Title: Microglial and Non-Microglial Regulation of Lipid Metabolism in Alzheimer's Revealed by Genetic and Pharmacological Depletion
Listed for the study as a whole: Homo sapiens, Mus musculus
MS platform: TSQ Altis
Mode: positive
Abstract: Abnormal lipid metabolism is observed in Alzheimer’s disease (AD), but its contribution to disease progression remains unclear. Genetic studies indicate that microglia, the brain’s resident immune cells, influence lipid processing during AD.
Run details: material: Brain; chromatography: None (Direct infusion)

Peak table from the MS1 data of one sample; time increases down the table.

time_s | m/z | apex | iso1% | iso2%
4 | 869.0 | 2.4e5 | - | -
5 | 962.1 | 2.4e5 | - | -
5 | 543.5 | 2.3e5 | - | -
5 | 635.8 | 2.2e5 | - | -
5 | 980.9 | 2.0e5 | - | -
5 | 988.1 | 1.7e5 | - | -
6 | 914.8 | 2.8e5 | - | -
6 | 903.2 | 2.0e5 | - | -
6 | 913.0 | 1.1e5 | - | -
6 | 875.0 | 2.4e5 | - | -
7 | 586.6 | 2.4e5 | - | -
7 | 666.9 | 2.3e5 | - | -
7 | 932.3 | 2.1e5 | - | -
7 | 974.0 | 1.6e5 | - | -
7 | 983.2 | 1.4e5 | - | -
7 | 985.9 | 1.1e5 | - | -
7 | 610.8 | 2.2e5 | - | -
7 | 961.2 | 2.0e5 | - | -
7 | 927.0 | 1.8e5 | - | -
8 | 876.9 | 3.3e5 | - | -
8 | 581.5 | 2.9e5 | - | -
8 | 950.2 | 1.7e5 | - | -
8 | 932.9 | 1.7e5 | - | -
8 | 873.0 | 1.6e5 | - | -
9 | 564.5 | 2.8e5 | - | -
9 | 929.0 | 2.5e5 | - | -
9 | 979.1 | 1.6e5 | - | -
9 | 874.2 | 3.1e5 | - | -
9 | 625.7 | 2.1e5 | - | -
9 | 938.7 | 2.0e5 | - | -
9 | 908.0 | 1.4e5 | - | -
10 | 720.2 | 2.7e5 | - | -
10 | 912.5 | 2.1e5 | - | -
10 | 989.2 | 1.7e5 | - | -
10 | 971.1 | 1.3e5 | - | -
10 | 888.9 | 2.0e5 | - | -
10 | 963.6 | 1.9e5 | 43 | -
10 | 972.9 | 1.8e5 | - | -
10 | 940.9 | 1.8e5 | - | -
10 | 952.8 | 1.3e5 | - | -
11 | 511.6 | 3.0e5 | - | -
11 | 918.3 | 1.9e5 | - | -
11 | 956.3 | 1.8e5 | - | -
11 | 983.9 | 1.5e5 | - | -
11 | 886.9 | 8.1e4 | - | -
11 | 654.1 | 2.6e5 | - | -
11 | 991.4 | 2.1e5 | - | -
12 | 638.8 | 3.2e5 | - | -
12 | 656.2 | 2.5e5 | - | -
12 | 872.0 | 2.5e5 | - | -
12 | 922.9 | 2.3e5 | - | -
12 | 940.0 | 1.7e5 | - | -
12 | 877.4 | 2.9e5 | - | -
12 | 968.0 | 2.2e5 | - | -
13 | 953.2 | 1.7e5 | - | -
13 | 862.3 | 3.0e5 | - | -
13 | 623.9 | 2.4e5 | - | -
13 | 982.1 | 1.7e5 | - | -
13 | 978.1 | 1.6e5 | - | -
14 | 587.5 | 2.5e5 | - | -
14 | 884.1 | 2.3e5 | - | -
14 | 992.1 | 2.2e5 | 80 | -
14 | 887.5 | 2.7e5 | - | -
14 | 988.6 | 2.1e5 | - | -
14 | 998.1 | 1.4e5 | - | -
15 | 893.5 | 3.2e5 | - | -
15 | 828.8 | 3.0e5 | - | -
15 | 698.0 | 2.6e5 | - | -
15 | 609.9 | 2.4e5 | - | -
15 | 955.3 | 1.7e5 | - | -
15 | 984.9 | 1.4e5 | - | -
15 | 660.9 | 3.3e5 | - | -
15 | 915.9 | 3.3e5 | - | -
15 | 628.3 | 3.2e5 | - | -
15 | 650.6 | 2.4e5 | - | -
15 | 994.9 | 1.3e5 | - | -
15 | 962.8 | 1.3e5 | - | -
16 | 584.5 | 3.1e5 | - | -
16 | 928.6 | 2.9e5 | - | -
16 | 539.8 | 2.2e5 | - | -
16 | 505.4 | 2.1e5 | - | -
16 | 956.2 | 1.6e5 | - | -
16 | 951.0 | 1.6e5 | - | -
16 | 996.0 | 1.5e5 | - | -
17 | 579.7 | 2.9e5 | - | -
17 | 535.5 | 2.9e5 | - | -
17 | 673.0 | 1.8e5 | - | -
17 | 660.0 | 1.8e5 | - | -
18 | 895.2 | 2.8e5 | - | -
18 | 585.7 | 2.5e5 | - | -
18 | 928.0 | 2.1e5 | - | -
18 | 971.0 | 2.0e5 | - | -
18 | 988.1 | 1.9e5 | - | -
18 | 521.9 | 1.8e5 | - | -
18 | 584.8 | 3.0e5 | - | -
18 | 913.9 | 2.6e5 | - | -
18 | 990.8 | 2.2e5 | - | -
18 | 963.4 | 2.2e5 | - | -
18 | 908.6 | 2.0e5 | - | -
19 | 877.4 | 2.8e5 | - | -
19 | 978.6 | 2.6e5 | - | -
19 | 591.0 | 2.5e5 | - | -
19 | 983.1 | 1.9e5 | - | -
19 | 924.8 | 3.3e5 | - | -
19 | 591.8 | 2.8e5 | - | -
19 | 935.3 | 2.7e5 | - | -
19 | 901.1 | 2.4e5 | - | -
19 | 874.0 | 2.2e5 | - | -
19 | 714.8 | 1.7e5 | - | -
20 | 615.1 | 3.0e5 | - | -
20 | 651.8 | 2.7e5 | - | -
20 | 934.2 | 2.6e5 | - | -
20 | 666.7 | 2.5e5 | - | -
20 | 586.8 | 2.9e5 | - | -
21 | 559.7 | 2.8e5 | - | -
21 | 865.1 | 2.6e5 | 67 | -
21 | 637.8 | 2.4e5 | - | -
21 | 907.6 | 1.9e5 | - | -
21 | 641.7 | 3.1e5 | - | -
21 | 532.7 | 3.1e5 | - | -
21 | 875.0 | 2.8e5 | - | -
21 | 580.6 | 2.7e5 | - | -
21 | 586.1 | 2.6e5 | - | -
21 | 567.9 | 2.5e5 | - | -
21 | 957.3 | 2.3e5 | - | -
21 | 927.1 | 1.8e5 | - | -
22 | 515.9 | 3.1e5 | - | -
22 | 611.6 | 2.5e5 | - | -
22 | 715.9 | 2.3e5 | - | -
22 | 683.9 | 2.3e5 | - | -
22 | 986.7 | 3.2e5 | - | -
22 | 634.1 | 2.5e5 | - | -
22 | 986.0 | 2.3e5 | - | -
22 | 591.4 | 2.2e5 | - | -
23 | 712.9 | 2.5e5 | - | -
23 | 539.0 | 2.2e5 | - | -
23 | 990.5 | 3.0e5 | 95 | -
24 | 910.0 | 2.3e5 | - | -
24 | 863.3 | 3.3e5 | - | -
24 | 956.6 | 3.1e5 | - | -
24 | 577.7 | 3.0e5 | - | -
24 | 995.7 | 2.8e5 | - | -
24 | 936.2 | 2.6e5 | - | -
24 | 965.2 | 2.4e5 | - | -
25 | 837.1 | 3.2e5 | - | -
25 | 644.3 | 3.2e5 | - | -
25 | 974.2 | 3.2e5 | - | -
25 | 750.1 | 3.2e5 | - | -
25 | 992.6 | 3.1e5 | - | -
25 | 965.8 | 3.0e5 | - | -
25 | 920.5 | 3.0e5 | - | -
25 | 648.1 | 2.9e5 | - | -
25 | 887.2 | 2.9e5 | - | -
25 | 939.3 | 2.9e5 | - | -
25 | 956.3 | 2.7e5 | - | -
25 | 667.8 | 2.5e5 | - | -
25 | 963.3 | 2.3e5 | - | -
25 | 971.5 | 2.2e5 | - | -
25 | 907.0 | 3.3e5 | - | -
25 | 622.4 | 3.2e5 | - | -
25 | 863.9 | 2.3e5 | - | -
26 | 623.0 | 3.1e5 | - | -
26 | 561.5 | 2.8e5 | - | -
26 | 950.0 | 2.6e5 | - | -
26 | 987.6 | 2.5e5 | - | -
26 | 998.9 | 2.1e5 | - | -
26 | 978.2 | 3.0e5 | - | -
26 | 976.8 | 2.4e5 | - | -
26 | 652.9 | 2.1e5 | - | -
27 | 646.9 | 3.3e5 | - | -
27 | 567.8 | 3.2e5 | - | -
27 | 621.9 | 3.0e5 | - | -
27 | 880.8 | 3.3e5 | - | -
27 | 518.5 | 3.0e5 | - | -
27 | 659.0 | 2.8e5 | - | -
27 | 859.1 | 2.7e5 | - | -
28 | 988.7 | 3.2e5 | - | -
28 | 558.3 | 3.2e5 | - | -
28 | 933.3 | 3.0e5 | - | -
28 | 825.1 | 3.2e5 | - | -
28 | 642.6 | 3.1e5 | - | -
28 | 979.0 | 2.8e5 | 88 | -
28 | 940.0 | 2.6e5 | - | -
29 | 665.6 | 3.1e5 | - | -
29 | 653.7 | 3.0e5 | - | -
29 | 584.9 | 2.9e5 | - | -
29 | 616.7 | 2.8e5 | - | -
29 | 957.7 | 2.8e5 | - | -
29 | 720.8 | 3.3e5 | - | -
29 | 884.9 | 3.2e5 | - | -
29 | 882.8 | 3.2e5 | - | -
29 | 521.7 | 3.0e5 | - | -
29 | 637.0 | 3.0e5 | - | -
29 | 965.4 | 2.6e5 | - | -
29 | 908.3 | 2.6e5 | - | -
29 | 957.1 | 2.4e5 | - | -
30 | 902.4 | 3.3e5 | - | -
30 | 981.4 | 3.0e5 | - | -
30 | 978.0 | 2.3e5 | - | -
30 | 876.9 | 3.3e5 | - | -
30 | 926.7 | 3.1e5 | - | -
30 | 970.0 | 3.0e5 | - | -
30 | 541.9 | 2.8e5 | - | -
31 | 520.9 | 3.3e5 | - | -
31 | 644.7 | 3.2e5 | - | -
31 | 894.1 | 3.2e5 | - | -
31 | 751.2 | 3.0e5 | - | -
31 | 941.2 | 2.4e5 | - | -
31 | 983.7 | 2.3e5 | - | -
31 | 966.3 | 3.3e5 | - | -
31 | 879.5 | 3.2e5 | - | -
31 | 640.8 | 3.1e5 | - | -
31 | 677.9 | 2.4e5 | - | -
32 | 663.8 | 3.3e5 | - | -
32 | 611.7 | 3.1e5 | - | -
32 | 976.4 | 3.0e5 | - | -
32 | 883.2 | 2.8e5 | - | -
32 | 649.8 | 3.3e5 | - | -
32 | 981.8 | 3.3e5 | - | -
32 | 968.8 | 3.3e5 | - | -
32 | 504.2 | 3.0e5 | - | -
33 | 612.2 | 3.3e5 | - | -
33 | 885.3 | 3.2e5 | - | -
33 | 983.4 | 3.1e5 | - | -
33 | 619.6 | 3.1e5 | - | -
33 | 925.8 | 3.0e5 | - | -
33 | 995.1 | 2.6e5 | - | -
33 | 907.9 | 3.2e5 | - | -
33 | 515.9 | 3.1e5 | - | -
33 | 995.9 | 3.0e5 | - | -
33 | 949.3 | 3.0e5 | - | -
33 | 628.1 | 2.9e5 | - | -
33 | 858.0 | 2.8e5 | - | -
34 | 514.3 | 3.3e5 | - | -
34 | 582.1 | 3.3e5 | - | -
34 | 623.3 | 3.2e5 | - | -
34 | 581.4 | 3.2e5 | - | -
34 | 910.0 | 3.2e5 | - | -
34 | 963.3 | 3.1e5 | - | -
34 | 917.7 | 3.1e5 | - | -
34 | 993.5 | 3.0e5 | - | -
34 | 591.5 | 2.7e5 | - | -
34 | 588.9 | 2.7e5 | - | -
34 | 919.4 | 2.5e5 | - | -
34 | 697.4 | 3.3e5 | - | -
34 | 592.6 | 3.1e5 | - | -
34 | 986.2 | 3.0e5 | - | -
34 | 674.5 | 3.0e5 | - | -
34 | 691.0 | 3.0e5 | - | -
34 | 552.4 | 2.5e5 | - | -
35 | 927.3 | 3.3e5 | - | -
35 | 920.2 | 3.2e5 | - | -
35 | 935.8 | 3.1e5 | - | -
35 | 938.2 | 3.1e5 | - | -
35 | 678.1 | 3.0e5 | - | -
35 | 688.7 | 2.8e5 | - | -
35 | 919.6 | 2.8e5 | - | -
35 | 673.8 | 3.3e5 | - | -
35 | 923.4 | 3.2e5 | - | -
35 | 959.3 | 3.0e5 | - | -
35 | 918.9 | 2.8e5 | - | -
35 | 503.5 | 2.8e5 | - | -
35 | 977.3 | 2.5e5 | - | -
35 | 664.1 | 1.9e5 | - | -
36 | 645.1 | 3.3e5 | - | -
36 | 654.2 | 3.1e5 | - | -
36 | 972.0 | 2.8e5 | - | -
36 | 691.6 | 2.7e5 | - | -
37 | 949.7 | 3.2e5 | - | -
37 | 511.5 | 2.7e5 | - | -
37 | 980.5 | 3.1e5 | - | -
37 | 599.9 | 2.9e5 | - | -
37 | 912.7 | 2.9e5 | - | -
38 | 925.3 | 3.2e5 | - | -
38 | 819.9 | 2.9e5 | - | -
38 | 935.3 | 2.8e5 | - | -
38 | 957.4 | 2.8e5 | - | -
38 | 900.1 | 3.3e5 | - | -
38 | 990.0 | 3.1e5 | 97 | -
38 | 654.5 | 3.0e5 | - | -
38 | 922.9 | 2.9e5 | - | -
38 | 673.6 | 2.8e5 | - | -
39 | 896.9 | 3.1e5 | - | -
39 | 978.2 | 3.1e5 | - | -
39 | 658.7 | 3.1e5 | - | -
39 | 912.0 | 3.0e5 | - | -
39 | 970.2 | 3.0e5 | - | -
39 | 941.3 | 3.2e5 | - | -
39 | 887.8 | 3.1e5 | - | -
39 | 972.7 | 3.0e5 | - | -
40 | 908.5 | 3.1e5 | - | -
40 | 935.0 | 3.0e5 | - | -
40 | 591.3 | 2.9e5 | - | -
40 | 959.7 | 2.8e5 | - | -
40 | 656.5 | 2.8e5 | - | -
40 | 708.2 | 3.3e5 | - | -
40 | 963.7 | 3.3e5 | - | -
40 | 986.5 | 3.2e5 | - | -
40 | 905.5 | 3.0e5 | - | -
40 | 665.6 | 2.9e5 | - | -
41 | 535.9 | 3.2e5 | - | -
41 | 513.7 | 2.6e5 | - | -
41 | 571.4 | 2.9e5 | - | -
41 | 560.1 | 2.9e5 | - | -
41 | 983.6 | 2.6e5 | - | -
41 | 597.5 | 2.4e5 | - | -
42 | 921.8 | 3.3e5 | - | -
42 | 940.5 | 3.2e5 | - | -
42 | 927.1 | 2.9e5 | - | -
42 | 833.2 | 2.8e5 | - | -
42 | 689.8 | 2.9e5 | - | -
42 | 917.5 | 2.9e5 | - | -
42 | 639.6 | 2.8e5 | - | -
42 | 674.9 | 2.7e5 | - | -
42 | 517.7 | 2.7e5 | - | -
42 | 929.0 | 2.6e5 | - | -
43 | 955.5 | 3.3e5 | - | -
43 | 626.8 | 3.2e5 | - | -
43 | 643.9 | 3.0e5 | - | -
43 | 542.0 | 2.9e5 | - | -
43 | 969.6 | 2.7e5 | - | -
43 | 603.0 | 2.5e5 | - | -
43 | 526.9 | 3.3e5 | - | -
43 | 719.6 | 3.2e5 | - | -
43 | 596.8 | 3.1e5 | - | -
43 | 865.7 | 2.8e5 | - | -
44 | 674.5 | 3.2e5 | - | -
44 | 985.6 | 3.2e5 | - | -
44 | 885.1 | 3.2e5 | - | -
44 | 588.5 | 2.8e5 | - | -
44 | 688.1 | 2.6e5 | - | -
44 | 644.3 | 3.3e5 | - | -
44 | 969.1 | 3.2e5 | - | -
44 | 974.2 | 3.2e5 | - | -
44 | 935.8 | 3.0e5 | - | -
44 | 859.1 | 2.9e5 | - | -
44 | 964.9 | 2.8e5 | - | -
44 | 893.1 | 2.7e5 | - | -
44 | 844.0 | 2.3e5 | - | -
45 | 584.0 | 3.1e5 | - | -
45 | 924.9 | 2.8e5 | - | -
45 | 933.5 | 3.0e5 | - | -
45 | 949.4 | 3.0e5 | - | -
45 | 953.0 | 2.7e5 | - | -
45 | 967.1 | 2.4e5 | - | -
46 | 611.6 | 3.3e5 | - | -
46 | 672.7 | 3.2e5 | - | -
46 | 933.7 | 3.1e5 | - | -
46 | 869.6 | 2.8e5 | - | -
46 | 970.6 | 2.7e5 | - | -
47 | 915.9 | 3.2e5 | - | -
47 | 979.7 | 2.6e5 | - | -
47 | 627.9 | 3.2e5 | - | -
47 | 623.2 | 3.0e5 | - | -
47 | 956.9 | 2.8e5 | - | -
48 | 720.0 | 3.3e5 | - | -
48 | 714.9 | 3.1e5 | - | -
48 | 981.0 | 3.0e5 | - | -
48 | 975.5 | 3.0e5 | - | -
48 | 533.9 | 3.0e5 | - | -
48 | 557.5 | 3.0e5 | - | -
48 | 671.7 | 2.7e5 | - | -
48 | 673.0 | 2.5e5 | - | -
49 | 622.7 | 3.3e5 | - | -
49 | 940.8 | 3.2e5 | - | -
49 | 999.4 | 2.9e5 | - | -
49 | 685.9 | 2.6e5 | - | -
49 | 984.1 | 2.5e5 | - | -
49 | 986.1 | 2.4e5 | - | -
49 | 571.9 | 3.3e5 | - | -
49 | 559.9 | 3.1e5 | - | -
49 | 505.9 | 3.1e5 | - | -
49 | 602.4 | 2.9e5 | - | -
49 | 975.1 | 2.9e5 | - | -
49 | 981.9 | 2.7e5 | - | -
50 | 953.6 | 3.3e5 | - | -
50 | 541.2 | 3.3e5 | - | -
50 | 604.1 | 3.3e5 | - | -
50 | 863.0 | 3.1e5 | - | -
50 | 654.1 | 2.3e5 | - | -
50 | 969.2 | 3.3e5 | - | -
50 | 883.1 | 3.3e5 | - | -
50 | 950.5 | 3.3e5 | - | -
50 | 615.7 | 2.8e5 | - | -
51 | 691.7 | 3.3e5 | - | -
51 | 886.0 | 3.1e5 | - | -
51 | 686.4 | 2.7e5 | - | -
51 | 991.4 | 3.3e5 | 80 | -
51 | 585.6 | 2.6e5 | - | -
52 | 993.3 | 3.3e5 | 85 | -
52 | 591.6 | 3.1e5 | - | -
52 | 926.4 | 2.9e5 | - | -
52 | 579.2 | 3.3e5 | - | -
52 | 955.3 | 3.2e5 | - | -
52 | 579.9 | 3.1e5 | - | -
52 | 940.1 | 3.0e5 | - | -
52 | 901.2 | 2.9e5 | - | -
53 | 735.9 | 2.9e5 | - | -
53 | 514.2 | 3.3e5 | - | -
53 | 976.6 | 3.2e5 | - | -
